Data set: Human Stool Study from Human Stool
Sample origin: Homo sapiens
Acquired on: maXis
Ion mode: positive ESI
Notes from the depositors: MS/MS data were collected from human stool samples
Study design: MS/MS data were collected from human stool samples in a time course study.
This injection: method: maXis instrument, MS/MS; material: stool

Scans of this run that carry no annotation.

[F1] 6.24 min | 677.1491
peak_mz:
265.1592, 257.1232, 221.1339, 199.1207, 178.1123, 177.1092, 175.0923, 168.1034, 159.0979, 155.0964, 146.0913, 144.0739, 137.0591, 134.0870, 133.0838, 131.0671, 124.0785, 117.0893, 115.0741, 113.0585, 111.0707, 102.0663
I:
2, 2, 8, 5, 5, 51, 6, 11, 3, 20, 25, 3, 2, 7, 100, 6, 43, 6, 3, 4, 5, 52

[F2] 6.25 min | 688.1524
peak_mz:
265.1596, 221.1339, 199.1204, 190.1171, 178.1118, 177.1091, 175.0934, 168.1033, 166.0860, 159.0978, 155.0963, 146.0912, 144.0739, 134.0865, 133.0840, 131.0674, 124.0786, 117.0892, 115.0739, 113.0580, 111.0710, 102.0663
I:
2, 8, 5, 2, 4, 45, 7, 7, 3, 3, 23, 27, 4, 6, 100, 6, 35, 6, 2, 5, 3, 49

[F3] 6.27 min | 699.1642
peak_mz:
265.1598, 221.1343, 199.1222, 190.1159, 178.1116, 177.1095, 175.0928, 168.1039, 166.0870, 159.0988, 155.0966, 146.0914, 144.0742, 134.0869, 133.0843, 131.0672, 124.0789, 117.0891, 115.0733, 113.0588, 111.0710, 102.0666
I:
2, 9, 6, 2, 4, 47, 7, 7, 3, 4, 20, 26, 4, 5, 100, 5, 42, 6, 2, 2, 4, 51

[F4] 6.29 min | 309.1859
peak_mz:
271.0663, 248.1770, 232.2377, 223.0847, 222.1120, 183.1220, 182.1140, 181.1049, 180.0984, 168.0934, 166.0807, 162.0826, 148.0628, 147.1190, 139.0953, 138.0894, 127.0029, 123.0970, 122.0930, 121.0573, 113.0098, 56.0028
I:
14, 18, 12, 13, 14, 17, 59, 18, 100, 15, 21, 19, 13, 13, 20, 45, 13, 18, 59, 12, 12, 13

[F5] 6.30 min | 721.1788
peak_mz:
265.1610, 221.1351, 199.1237, 190.1174, 178.1136, 177.1101, 175.0944, 168.1048, 166.0865, 159.0993, 155.0972, 146.0920, 144.0754, 134.0876, 133.0849, 131.0682, 124.0793, 117.0896, 115.0731, 113.0582, 111.0713, 102.0670
I:
3, 11, 7, 3, 5, 51, 7, 11, 3, 4, 18, 29, 3, 7, 100, 8, 42, 7, 3, 4, 4, 47

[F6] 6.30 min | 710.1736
peak_mz:
265.1632, 221.1356, 199.1238, 190.1166, 180.0994, 178.1139, 177.1101, 175.0940, 168.1040, 159.1008, 155.0972, 146.0917, 144.0734, 134.0880, 133.0848, 131.0681, 124.0791, 117.0908, 115.0744, 113.0583, 111.0704, 102.0672
I:
3, 8, 6, 4, 10, 4, 63, 10, 8, 3, 21, 34, 4, 7, 100, 6, 51, 7, 4, 6, 4, 63

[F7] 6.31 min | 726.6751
peak_mz:
525.2836, 437.2316, 265.1596, 221.1355, 199.1225, 190.1188, 188.1004, 178.1131, 177.1100, 175.0936, 168.1043, 166.0876, 155.0969, 146.0920, 144.0757, 134.0876, 133.0845, 131.0685, 124.0793, 117.0903, 113.0580, 102.0669
I:
5, 5, 6, 16, 5, 7, 9, 6, 68, 7, 11, 19, 16, 36, 24, 8, 100, 6, 41, 7, 6, 37

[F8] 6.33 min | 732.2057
peak_mz:
265.1676, 221.1421, 199.1280, 190.1217, 178.1179, 177.1148, 175.0984, 168.1090, 161.1184, 159.1049, 155.1012, 146.0961, 144.0783, 134.0910, 133.0884, 131.0719, 124.0827, 117.0929, 115.0782, 113.0617, 111.0749, 102.0699
I:
3, 11, 6, 3, 4, 54, 8, 10, 2, 3, 22, 28, 3, 6, 100, 6, 40, 6, 2, 4, 4, 50

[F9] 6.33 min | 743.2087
peak_mz:
265.1689, 221.1417, 199.1283, 190.1221, 178.1175, 177.1152, 175.0984, 168.1086, 166.0923, 159.1038, 155.1013, 146.0960, 144.0784, 134.0916, 133.0885, 131.0719, 124.0829, 117.0932, 115.0770, 113.0617, 111.0751, 102.0698
I:
3, 11, 6, 3, 4, 59, 7, 9, 3, 4, 22, 30, 4, 8, 100, 6, 41, 5, 3, 4, 3, 43

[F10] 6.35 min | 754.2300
peak_mz:
309.1989, 265.1718, 221.1449, 199.1310, 190.1249, 178.1198, 177.1176, 175.1012, 168.1113, 159.1059, 155.1033, 146.0982, 144.0810, 134.0935, 133.0904, 131.0747, 124.0847, 117.0946, 115.0786, 113.0635, 111.0764, 102.0712
I:
2, 4, 11, 7, 2, 4, 53, 7, 8, 5, 22, 31, 3, 7, 100, 7, 48, 7, 3, 4, 4, 46

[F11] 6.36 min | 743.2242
peak_mz:
265.1725, 221.1439, 199.1306, 190.1255, 180.1067, 178.1209, 177.1172, 175.1008, 168.1114, 166.0932, 159.1057, 155.1032, 146.0980, 134.0930, 133.0898, 131.0745, 124.0843, 117.0945, 115.0778, 113.0630, 111.0764, 102.0709
I:
4, 11, 4, 3, 4, 4, 48, 7, 9, 3, 4, 19, 31, 5, 100, 5, 33, 7, 3, 4, 5, 45

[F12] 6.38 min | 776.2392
peak_mz:
265.1708, 221.1433, 219.1283, 199.1302, 190.1244, 178.1195, 177.1165, 175.0998, 168.1104, 159.1047, 155.1027, 146.0974, 144.0796, 134.0927, 133.0896, 131.0733, 124.0842, 117.0938, 115.0784, 113.0628, 111.0760, 102.0709
I:
4, 11, 3, 7, 5, 4, 52, 8, 11, 4, 21, 35, 2, 7, 100, 6, 41, 7, 3, 4, 3, 39

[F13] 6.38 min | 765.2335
peak_mz:
265.1702, 221.1426, 219.1283, 199.1297, 190.1235, 178.1198, 177.1161, 175.1008, 168.1109, 159.1046, 155.1026, 146.0973, 144.0804, 134.0923, 133.0893, 131.0731, 124.0839, 117.0940, 115.0790, 113.0627, 111.0755, 102.0704
I:
3, 10, 3, 6, 3, 5, 51, 7, 9, 4, 20, 29, 4, 6, 100, 7, 44, 8, 3, 4, 4, 43

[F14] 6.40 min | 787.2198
peak_mz:
265.1615, 221.1356, 219.1205, 199.1229, 190.1187, 178.1135, 177.1103, 175.0949, 168.1050, 159.0997, 155.0975, 146.0918, 144.0747, 134.0885, 133.0849, 131.0686, 124.0797, 117.0903, 115.0741, 113.0593, 111.0727, 102.0672
I:
3, 13, 4, 7, 3, 5, 52, 8, 9, 4, 21, 27, 2, 7, 100, 6, 41, 8, 3, 5, 4, 44

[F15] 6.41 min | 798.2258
peak_mz:
265.1627, 221.1359, 219.1205, 199.1224, 190.1170, 178.1131, 177.1105, 175.0944, 168.1048, 159.0992, 155.0971, 146.0922, 144.0753, 134.0879, 133.0851, 131.0690, 124.0798, 117.0898, 115.0742, 113.0590, 111.0713, 102.0673
I:
4, 11, 3, 7, 3, 5, 53, 8, 10, 4, 20, 32, 2, 5, 100, 5, 39, 7, 2, 5, 3, 43

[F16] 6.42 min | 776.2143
peak_mz:
222.1430, 221.1347, 219.1208, 199.1233, 190.1160, 180.1034, 178.1116, 177.1102, 175.0941, 168.1042, 166.0872, 155.0979, 146.0919, 134.0890, 133.0849, 131.0678, 124.0797, 117.0899, 113.0593, 111.0715, 102.0667, 89.0597
I:
3, 12, 5, 7, 4, 5, 4, 53, 8, 11, 4, 24, 34, 6, 100, 8, 51, 10, 9, 6, 31, 4

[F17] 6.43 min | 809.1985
peak_mz:
265.1496, 221.1262, 199.1133, 190.1085, 178.1060, 177.1027, 175.0865, 168.0976, 159.0926, 157.0769, 155.0906, 146.0860, 144.0684, 134.0821, 133.0792, 131.0627, 124.0743, 117.0849, 115.0694, 113.0536, 111.0676, 102.0627
I:
3, 14, 7, 4, 5, 61, 8, 12, 5, 3, 25, 33, 3, 6, 100, 9, 46, 9, 3, 6, 4, 45

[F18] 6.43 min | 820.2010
peak_mz:
265.1507, 221.1260, 219.1105, 199.1143, 190.1094, 178.1055, 177.1027, 175.0869, 168.0977, 161.1079, 159.0922, 155.0909, 146.0860, 144.0688, 134.0822, 133.0794, 131.0630, 124.0743, 117.0848, 113.0539, 111.0669, 102.0627
I:
5, 15, 3, 8, 4, 5, 62, 10, 12, 3, 5, 23, 31, 3, 8, 100, 7, 41, 7, 5, 3, 36

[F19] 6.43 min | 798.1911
peak_mz:
265.1480, 221.1263, 219.1108, 199.1120, 190.1077, 178.1055, 177.1023, 175.0876, 168.0972, 166.0787, 161.1076, 159.0937, 155.0896, 146.0856, 134.0821, 133.0788, 131.0632, 124.0741, 117.0840, 113.0538, 111.0669, 102.0625
I:
4, 8, 4, 9, 4, 4, 52, 11, 10, 4, 3, 4, 23, 26, 7, 100, 8, 44, 10, 5, 4, 45

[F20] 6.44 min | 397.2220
peak_mz:
381.1469, 377.1744, 338.1943, 311.8046, 275.1626, 274.1293, 272.1131, 255.1955, 236.1895, 215.0940, 212.0880, 189.1084, 188.0602, 184.0773, 168.0922, 166.0768, 160.0801, 159.1083, 150.0825, 134.0816, 130.0695, 107.0419
I:
16, 13, 12, 17, 16, 18, 45, 13, 13, 12, 19, 12, 12, 12, 100, 21, 13, 18, 15, 12, 13, 19

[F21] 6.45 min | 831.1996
peak_mz:
265.1476, 221.1237, 219.1067, 199.1120, 190.1077, 178.1025, 177.1006, 175.0842, 168.0954, 166.0774, 159.0905, 155.0885, 146.0840, 134.0803, 133.0777, 131.0619, 124.0729, 117.0835, 115.0673, 113.0522, 111.0659, 102.0613
I:
4, 13, 3, 8, 4, 5, 59, 9, 13, 3, 5, 19, 33, 7, 100, 7, 40, 7, 4, 6, 3, 44

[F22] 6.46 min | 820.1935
peak_mz:
309.1716, 265.1494, 221.1234, 219.1053, 199.1103, 190.1064, 178.1031, 177.1005, 175.0837, 168.0958, 161.1057, 159.0914, 155.0889, 146.0840, 144.0670, 134.0800, 133.0772, 131.0609, 124.0726, 117.0834, 113.0524, 102.0613
I:
4, 4, 13, 4, 11, 4, 6, 51, 9, 10, 3, 4, 19, 32, 3, 6, 100, 9, 46, 8, 7, 38

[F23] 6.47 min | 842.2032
peak_mz:
265.1465, 221.1234, 219.1069, 199.1118, 190.1075, 178.1036, 177.1005, 175.0843, 168.0957, 166.0793, 159.0905, 155.0885, 146.0839, 134.0799, 133.0777, 131.0615, 124.0727, 117.0831, 115.0683, 113.0520, 111.0658, 102.0614
I:
4, 14, 4, 10, 5, 6, 69, 9, 12, 3, 5, 21, 30, 7, 100, 9, 41, 9, 3, 6, 3, 44

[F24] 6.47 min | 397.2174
peak_mz:
381.1501, 347.2384, 293.1577, 282.1297, 274.1248, 272.1129, 257.0363, 237.1023, 228.0439, 180.0890, 169.0945, 168.0904, 166.0697, 149.1254, 143.0731, 139.0379, 137.1054, 129.1199, 126.0798, 108.0706, 107.0423, 95.0793
I:
20, 10, 15, 10, 20, 43, 10, 10, 11, 14, 12, 100, 13, 9, 9, 10, 9, 10, 13, 20, 29, 15

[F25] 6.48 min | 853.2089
peak_mz:
265.1463, 221.1224, 219.1065, 199.1113, 190.1069, 178.1026, 177.1000, 175.0840, 168.0950, 161.1054, 159.0903, 155.0882, 146.0836, 134.0798, 133.0773, 131.0611, 124.0724, 117.0838, 115.0678, 113.0527, 111.0657, 102.0610
I:
4, 13, 3, 7, 3, 4, 53, 8, 10, 3, 4, 23, 29, 6, 100, 7, 40, 8, 3, 5, 3, 37

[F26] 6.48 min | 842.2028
peak_mz:
265.1470, 221.1235, 199.1108, 190.1061, 178.1022, 177.0998, 175.0841, 168.0946, 161.1054, 159.0904, 157.0750, 155.0882, 146.0838, 134.0801, 133.0769, 131.0604, 124.0724, 117.0829, 115.0680, 113.0527, 111.0651, 102.0612
I:
4, 13, 8, 3, 6, 55, 8, 9, 3, 6, 3, 18, 24, 6, 100, 7, 33, 8, 3, 4, 4, 34

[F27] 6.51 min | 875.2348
peak_mz:
265.1505, 221.1263, 219.1110, 199.1148, 190.1104, 178.1059, 177.1032, 175.0870, 168.0976, 161.1086, 159.0926, 155.0911, 146.0861, 134.0824, 133.0795, 131.0634, 124.0746, 117.0853, 115.0696, 113.0544, 111.0673, 102.0629
I:
5, 16, 4, 10, 5, 5, 59, 11, 12, 3, 5, 20, 34, 6, 100, 9, 40, 8, 4, 5, 3, 40

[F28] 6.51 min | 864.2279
peak_mz:
265.1512, 221.1264, 199.1148, 190.1094, 178.1062, 177.1026, 175.0870, 168.0990, 166.0821, 159.0928, 155.0909, 146.0857, 144.0701, 134.0827, 133.0794, 131.0634, 124.0743, 117.0849, 115.0692, 113.0552, 111.0663, 102.0626
I:
5, 19, 8, 8, 5, 60, 10, 10, 4, 4, 17, 36, 4, 5, 100, 6, 47, 10, 5, 7, 5, 39

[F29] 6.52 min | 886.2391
peak_mz:
265.1502, 221.1265, 199.1144, 190.1095, 178.1062, 177.1031, 175.0877, 168.0978, 161.1081, 159.0936, 155.0910, 146.0862, 144.0693, 134.0821, 133.0794, 131.0635, 124.0744, 117.0855, 115.0690, 113.0541, 111.0674, 102.0629
I:
5, 15, 9, 5, 5, 60, 10, 12, 3, 4, 19, 29, 3, 6, 100, 6, 39, 8, 4, 6, 3, 32

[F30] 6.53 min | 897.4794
peak_mz:
265.1442, 221.1220, 219.1081, 199.1117, 190.1060, 188.0890, 178.1022, 177.0997, 175.0833, 168.0945, 159.0901, 155.0877, 146.0835, 144.0668, 134.0799, 133.0768, 131.0613, 124.0719, 117.0830, 115.0677, 113.0523, 102.0608
I:
4, 14, 4, 8, 4, 3, 5, 61, 11, 12, 4, 20, 33, 4, 5, 100, 8, 37, 9, 4, 6, 34

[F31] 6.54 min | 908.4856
peak_mz:
265.1446, 221.1223, 219.1058, 199.1106, 190.1059, 178.1020, 177.0994, 175.0834, 168.0946, 166.0784, 161.1045, 159.0907, 155.0879, 146.0830, 144.0662, 134.0793, 133.0768, 131.0607, 124.0722, 117.0826, 113.0514, 102.0609
I:
5, 14, 4, 8, 7, 4, 64, 10, 15, 4, 4, 5, 20, 29, 5, 6, 100, 7, 35, 9, 6, 30

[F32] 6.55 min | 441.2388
peak_mz:
334.0198, 315.1535, 312.0817, 293.1718, 264.0710, 259.1490, 257.1371, 238.0493, 228.1189, 209.0945, 209.0520, 208.0885, 208.0460, 188.0597, 180.0899, 180.0529, 168.0907, 147.1178, 134.0775, 133.0424, 113.0501, 102.0604
I:
27, 22, 26, 16, 16, 16, 15, 19, 18, 18, 17, 17, 100, 17, 30, 34, 25, 17, 17, 16, 24, 40

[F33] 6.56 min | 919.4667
peak_mz:
265.1383, 221.1167, 219.0997, 199.1052, 190.1008, 178.0979, 177.0947, 175.0787, 168.0899, 166.0723, 159.0863, 155.0836, 146.0792, 144.0622, 134.0756, 133.0731, 131.0570, 124.0691, 117.0789, 115.0641, 113.0492, 102.0580
I:
6, 13, 4, 10, 6, 5, 60, 13, 11, 4, 5, 19, 32, 6, 7, 100, 13, 41, 10, 4, 4, 31

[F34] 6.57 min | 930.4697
peak_mz:
265.1393, 221.1165, 219.1004, 212.1131, 199.1066, 190.1010, 188.0844, 178.0981, 177.0945, 175.0784, 168.0899, 159.0860, 155.0832, 146.0791, 144.0627, 134.0756, 133.0730, 131.0574, 124.0689, 117.0793, 113.0488, 102.0580
I:
5, 13, 4, 3, 9, 7, 3, 5, 53, 8, 10, 5, 19, 27, 5, 5, 100, 7, 31, 8, 5, 32

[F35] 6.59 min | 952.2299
peak_mz:
265.1381, 221.1166, 219.1001, 210.0951, 199.1063, 190.1021, 178.0957, 177.0948, 175.0781, 168.0901, 166.0734, 159.0860, 155.0833, 146.0794, 144.0634, 134.0766, 133.0730, 131.0572, 124.0686, 117.0797, 113.0496, 102.0581
I:
6, 18, 5, 5, 11, 8, 6, 62, 12, 12, 6, 7, 19, 29, 7, 8, 100, 11, 38, 10, 8, 35

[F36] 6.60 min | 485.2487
peak_mz:
277.0638, 221.1148, 220.1234, 180.0851, 178.0958, 177.0945, 174.0552, 161.0512, 159.0886, 155.0824, 146.0808, 144.0623, 139.0348, 138.0176, 135.0836, 134.0780, 133.0731, 131.0563, 124.0688, 113.0499, 111.0628, 102.0578
I:
10, 10, 5, 9, 6, 34, 8, 7, 6, 12, 24, 7, 5, 5, 5, 5, 100, 6, 35, 5, 12, 62

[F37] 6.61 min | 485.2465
peak_mz:
289.1210, 221.1161, 185.0595, 184.0551, 180.0840, 178.0948, 177.0937, 174.0553, 166.0726, 155.0813, 149.0838, 146.0778, 142.0513, 134.0776, 133.0712, 131.0577, 131.0443, 124.0664, 117.0788, 111.0601, 103.0616, 102.0565
I:
11, 12, 12, 15, 13, 11, 50, 8, 7, 14, 10, 16, 10, 8, 100, 9, 8, 27, 8, 22, 8, 57

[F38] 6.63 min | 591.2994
peak_mz:
525.2417, 470.2162, 345.1477, 299.1038, 221.1149, 199.1060, 196.0652, 180.0841, 177.0944, 168.0882, 166.0719, 160.0276, 155.0827, 152.0452, 146.0782, 144.0613, 137.0468, 133.0725, 131.0545, 124.0676, 111.0614, 102.0577
I:
8, 25, 12, 9, 15, 7, 9, 12, 58, 16, 13, 9, 17, 11, 34, 16, 8, 100, 8, 53, 14, 59

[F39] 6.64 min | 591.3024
peak_mz:
569.2554, 393.1709, 221.1164, 180.0836, 178.0989, 177.0945, 175.0757, 174.0555, 168.0881, 166.0720, 160.0303, 155.0838, 152.0442, 146.0788, 144.0626, 139.0367, 138.0193, 134.0764, 133.0732, 131.0543, 124.0682, 102.0578
I:
7, 7, 11, 14, 8, 73, 10, 7, 10, 11, 7, 20, 7, 34, 20, 9, 12, 9, 100, 7, 50, 58

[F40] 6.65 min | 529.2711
peak_mz:
277.0676, 265.1370, 251.0552, 240.0920, 221.1155, 218.0814, 196.0638, 180.0853, 177.0936, 174.0597, 168.0896, 155.0862, 147.0199, 146.0789, 144.0602, 138.0190, 134.0756, 133.0733, 131.0464, 130.0317, 124.0687, 102.0584
I:
15, 11, 12, 13, 20, 15, 12, 19, 63, 16, 15, 17, 17, 22, 15, 13, 12, 100, 17, 12, 75, 78

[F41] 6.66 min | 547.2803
peak_mz:
525.2378, 437.1854, 300.1507, 299.1426, 277.0671, 255.1283, 221.1163, 180.0844, 178.0981, 177.0949, 168.0883, 155.0851, 152.0452, 147.0200, 146.0796, 144.0659, 138.0219, 134.0773, 133.0729, 124.0686, 117.0779, 102.0574
I:
9, 10, 12, 9, 8, 8, 7, 16, 7, 43, 12, 13, 11, 8, 26, 13, 8, 8, 100, 51, 9, 72

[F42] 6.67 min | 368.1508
peak_mz:
368.1505, 323.1601, 322.1521, 308.1339, 262.1350, 219.0971, 193.0868, 192.0133, 187.1275, 161.1151, 159.1006, 146.0106, 145.0856, 132.9984, 131.9978, 131.0722, 131.0036, 119.0732, 117.0583, 116.0597, 107.0741, 105.0580
I:
22, 10, 49, 48, 22, 13, 10, 17, 12, 12, 13, 14, 10, 11, 100, 19, 10, 10, 14, 14, 9, 17

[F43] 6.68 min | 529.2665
peak_mz:
525.2385, 277.0663, 233.0448, 221.1154, 196.0648, 180.0794, 178.0961, 177.0919, 175.0760, 168.0868, 155.0821, 152.0426, 147.0240, 146.0782, 144.0615, 134.0766, 133.0715, 131.0536, 124.0682, 117.0770, 115.0625, 102.0573
I:
8, 6, 8, 11, 7, 6, 8, 45, 6, 10, 14, 9, 5, 29, 12, 12, 100, 9, 33, 9, 8, 58

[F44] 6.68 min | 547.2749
peak_mz:
420.1826, 300.1525, 240.0859, 221.1139, 190.1015, 180.0834, 177.0925, 174.0510, 168.0884, 166.0691, 160.0298, 159.0870, 155.0816, 152.0420, 146.0777, 144.0617, 133.0714, 126.0782, 124.0674, 117.0790, 115.0619, 102.0571
I:
10, 14, 7, 15, 15, 9, 54, 12, 8, 11, 9, 11, 13, 11, 38, 14, 100, 7, 39, 12, 8, 46

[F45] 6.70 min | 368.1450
peak_mz:
368.1459, 322.1454, 309.1320, 308.1303, 262.1289, 204.1489, 187.1267, 185.1082, 174.1051, 161.1140, 160.0232, 159.0945, 150.1149, 146.0067, 131.9957, 130.9996, 119.0715, 117.0549, 116.0538, 111.0151, 107.0754, 91.0437
I:
37, 43, 13, 54, 27, 21, 15, 16, 14, 28, 13, 15, 14, 18, 100, 17, 29, 18, 13, 12, 14, 14

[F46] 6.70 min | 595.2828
peak_mz:
595.2756, 471.2121, 470.2085, 437.1804, 345.1376, 303.1346, 221.1103, 180.0799, 178.0953, 177.0899, 175.0755, 168.0855, 166.0699, 155.0797, 146.0754, 144.0588, 134.0732, 133.0699, 124.0655, 117.0778, 115.0619, 102.0553
I:
23, 15, 42, 6, 29, 17, 15, 58, 9, 58, 7, 10, 9, 19, 35, 10, 7, 100, 48, 10, 7, 55

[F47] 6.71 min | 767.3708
peak_mz:
393.1652, 265.1325, 254.1120, 232.1003, 221.1124, 210.0896, 190.0947, 188.0796, 180.0810, 177.0911, 175.0693, 168.0866, 166.0689, 157.0686, 155.0786, 147.0810, 146.0765, 144.0593, 133.0700, 124.0656, 117.0767, 102.0558
I:
9, 12, 9, 9, 23, 16, 10, 19, 25, 57, 10, 19, 35, 11, 13, 8, 35, 37, 100, 28, 8, 35

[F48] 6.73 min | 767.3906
peak_mz:
419.1877, 254.1181, 232.1077, 221.1160, 210.0957, 188.0843, 180.0850, 178.0943, 177.0948, 175.0731, 174.0517, 168.0901, 166.0735, 155.0838, 146.0787, 144.0639, 134.0744, 133.0728, 131.0564, 124.0683, 113.0476, 102.0582
I:
12, 15, 15, 34, 19, 31, 19, 13, 99, 11, 10, 17, 39, 17, 35, 43, 15, 100, 14, 52, 10, 44

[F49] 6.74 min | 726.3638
peak_mz:
309.1147, 232.1049, 221.1159, 219.1011, 210.0976, 199.1077, 190.1007, 188.0836, 180.0837, 177.0947, 175.0789, 168.0891, 166.0733, 159.0857, 155.0831, 146.0784, 144.0629, 133.0730, 124.0682, 117.0802, 113.0475, 102.0579
I:
24, 7, 17, 8, 9, 7, 9, 18, 16, 66, 9, 12, 18, 8, 18, 30, 26, 100, 42, 7, 7, 48

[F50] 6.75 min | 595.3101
peak_mz:
595.3112, 471.2344, 470.2326, 346.1600, 345.1567, 304.1535, 303.1491, 302.1351, 301.1333, 221.1225, 181.0910, 180.0892, 177.0996, 168.0930, 166.0775, 155.0901, 146.0829, 144.0673, 137.0533, 133.0764, 124.0713, 102.0603
I:
36, 17, 65, 11, 39, 10, 32, 9, 18, 13, 11, 100, 51, 10, 14, 13, 27, 12, 9, 90, 35, 45

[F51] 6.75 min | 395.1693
peak_mz:
395.1707, 291.1426, 290.1349, 289.1346, 288.1255, 273.1086, 272.1061, 271.1274, 261.1418, 248.1241, 246.1084, 243.1252, 230.1195, 229.1177, 196.0497, 188.0985, 174.0811, 171.1024, 163.1399, 152.0573, 131.0391, 107.0424
I:
10, 6, 10, 100, 5, 10, 12, 18, 6, 5, 5, 6, 15, 72, 5, 5, 5, 8, 5, 8, 8, 34

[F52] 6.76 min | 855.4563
peak_mz:
639.3141, 420.1942, 303.1489, 232.1122, 221.1183, 199.1145, 190.1045, 188.0889, 181.0907, 180.0903, 177.0998, 168.0910, 166.0782, 155.0912, 146.0826, 144.0646, 134.0796, 133.0774, 131.0601, 124.0729, 117.0790, 102.0608
I:
14, 12, 12, 20, 32, 15, 16, 27, 13, 37, 60, 30, 19, 23, 27, 36, 13, 100, 12, 24, 12, 34

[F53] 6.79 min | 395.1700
peak_mz:
395.1717, 301.1340, 290.1371, 289.1352, 288.1269, 273.1089, 272.1086, 271.1281, 261.1438, 253.1183, 244.1174, 243.1336, 230.1211, 229.1177, 226.1061, 213.0887, 201.1278, 188.0954, 174.0782, 152.0600, 134.0529, 107.0424
I:
3, 3, 16, 100, 6, 3, 5, 8, 4, 3, 3, 4, 12, 64, 3, 2, 4, 4, 5, 11, 5, 35

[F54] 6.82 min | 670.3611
peak_mz:
525.2470, 243.1056, 232.1115, 221.1233, 210.1014, 199.1100, 193.1050, 190.1077, 188.0895, 177.0995, 175.0821, 168.0947, 166.0783, 155.0889, 146.0842, 144.0675, 134.0792, 133.0771, 131.0612, 126.0822, 124.0720, 102.0612
I:
11, 9, 8, 18, 9, 8, 8, 7, 22, 52, 9, 16, 15, 13, 39, 29, 15, 100, 8, 8, 41, 50

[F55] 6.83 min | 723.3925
peak_mz:
303.1512, 254.1271, 232.1114, 221.1223, 212.1171, 210.1014, 188.0903, 181.0935, 180.0892, 177.1011, 174.0631, 168.0965, 166.0798, 157.0764, 155.0886, 146.0825, 144.0687, 137.0523, 133.0769, 124.0730, 117.0858, 102.0632
I:
11, 14, 10, 20, 11, 23, 23, 16, 27, 61, 10, 35, 42, 12, 13, 47, 36, 10, 100, 38, 10, 32

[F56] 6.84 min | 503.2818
peak_mz:
379.2387, 378.2303, 364.2146, 257.1787, 256.1737, 255.1693, 233.0512, 196.0715, 189.0284, 183.1088, 180.0885, 177.1027, 168.0909, 149.0882, 147.0285, 146.0839, 144.0677, 134.0874, 133.0767, 124.0743, 117.0301, 102.0606
I:
27, 17, 15, 16, 73, 100, 21, 25, 19, 17, 32, 16, 16, 16, 18, 20, 17, 16, 51, 46, 16, 24

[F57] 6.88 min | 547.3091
peak_mz:
547.3076, 545.3208, 424.2321, 423.2307, 422.3194, 422.2286, 362.2080, 348.1959, 300.1753, 271.1331, 257.1483, 256.1422, 255.1396, 180.0939, 177.1072, 168.0999, 166.0827, 146.0882, 144.0716, 133.0819, 124.0762, 102.0646
I:
19, 2, 6, 29, 3, 100, 3, 3, 3, 3, 3, 7, 37, 5, 5, 2, 2, 4, 2, 9, 4, 4

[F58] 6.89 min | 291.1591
peak_mz:
281.8874, 240.1290, 217.0660, 216.0993, 213.1494, 210.1407, 190.2036, 166.0803, 166.0089, 165.0717, 150.0867, 138.0765, 138.0554, 137.0539, 128.9790, 124.0716, 122.0914, 110.0872, 109.0937, 108.0762, 106.0662, 91.0542
I:
10, 9, 10, 10, 9, 10, 10, 40, 9, 14, 9, 11, 19, 100, 10, 9, 9, 10, 15, 26, 10, 10

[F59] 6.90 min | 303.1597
peak_mz:
283.0780, 201.1550, 196.1126, 181.0984, 180.0949, 178.1150, 175.1461, 173.1238, 165.0642, 162.0847, 149.0893, 148.0684, 146.0469, 143.9812, 138.0863, 134.0530, 131.0830, 127.9877, 121.0800, 120.0782, 107.0819, 91.0504
I:
12, 12, 11, 18, 100, 11, 11, 19, 12, 15, 23, 15, 12, 14, 21, 11, 11, 12, 22, 24, 20, 12

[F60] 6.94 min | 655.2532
peak_mz:
655.2533, 596.2446, 287.1356, 276.1459, 265.1551, 236.1179, 232.1164, 222.1037, 221.1292, 188.0943, 180.0939, 178.1121, 177.1048, 168.0995, 166.0823, 155.0916, 146.0893, 144.0723, 134.0830, 133.0807, 124.0769, 102.0645
I:
100, 4, 2, 2, 2, 2, 2, 2, 2, 4, 4, 2, 10, 3, 5, 2, 7, 3, 2, 13, 4, 6

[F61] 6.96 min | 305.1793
peak_mz:
290.2636, 275.1286, 258.1047, 187.1165, 185.1233, 181.0955, 180.0996, 173.0318, 166.0845, 149.0904, 140.0211, 138.0867, 135.1138, 134.0956, 134.0208, 132.0812, 126.0879, 121.0840, 120.0787, 105.0511, 91.0532, 53.9322
I:
13, 13, 13, 14, 12, 18, 100, 11, 20, 19, 13, 12, 21, 13, 15, 11, 12, 24, 15, 13, 11, 12

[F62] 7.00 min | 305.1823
peak_mz:
244.1315, 243.1474, 235.0889, 227.1178, 220.1179, 201.1311, 194.0965, 181.1025, 180.0985, 167.0829, 162.0906, 161.1234, 149.0946, 144.0495, 139.0925, 137.0953, 126.0903, 122.0959, 121.0834, 119.0854, 108.0811, 54.0057
I:
8, 9, 10, 8, 8, 8, 10, 12, 100, 9, 9, 7, 10, 8, 16, 8, 7, 12, 12, 7, 8, 8

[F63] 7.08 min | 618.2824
peak_mz:
589.2870, 465.2129, 357.1385, 302.1516, 301.1465, 299.1250, 291.1631, 283.1348, 273.1513, 180.0956, 177.1075, 167.0838, 166.0813, 155.0970, 152.0582, 149.0771, 148.0717, 146.0891, 144.0698, 133.0823, 124.0767, 102.0647
I:
6, 7, 6, 8, 27, 6, 7, 12, 15, 11, 24, 6, 51, 6, 6, 15, 100, 10, 6, 22, 12, 12
